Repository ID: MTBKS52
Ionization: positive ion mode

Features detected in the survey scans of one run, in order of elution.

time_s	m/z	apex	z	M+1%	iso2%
689	101.067	8.1e0	-	-	-
689	100.512	3.3e1	-	-	-
689	619.278	1.4e1	-	-	-
689	286.120	7.1e0	-	-	-
689	289.632	4.1e0	-	-	-
689	636.217	4.1e0	-	-	-
690	111.519	2.4e1	-	-	-
690	183.975	6.1e0	-	-	-
690	109.025	6.2e0	-	-	-
690	111.114	3.0e0	-	-	-
691	171.998	8.1e0	-	-	-
691	144.979	6.5e0	-	-	-
691	306.900	4.1e0	-	-	-
692	178.989	6.1e0	-	-	-
692	242.895	6.1e0	-	-	-
692	581.281	3.0e0	-	-	-
692	147.947	3.0e0	-	-	-
692	537.302	1.6e1	-	-	-
692	243.888	1.6e1	-	-	-
692	355.292	6.1e0	-	-	-
692	562.306	3.0e0	-	-	-
693	337.274	2.8e1	-	-	-
693	284.914	4.1e0	-	-	-
693	174.957	3.0e0	-	-	-
693	169.982	1.4e1	-	-	-
694	139.992	3.6e1	-	-	-
694	100.011	1.2e1	-	-	-
694	178.996	5.1e0	-	-	-
694	102.130	4.1e0	-	-	-
695	111.123	3.0e0	-	-	-
695	144.992	8.1e0	-	-	-
695	102.507	4.1e0	-	-	-
696	167.984	3.0e0	-	-	-
696	102.018	3.0e0	-	-	-
697	125.968	1.0e1	-	-	-
697	261.232	9.1e0	-	-	-
697	101.073	8.8e0	-	-	-
698	143.966	2.6e1	-	-	-
698	112.522	1.5e1	-	-	-
699	479.296	2.3e1	-	-	-
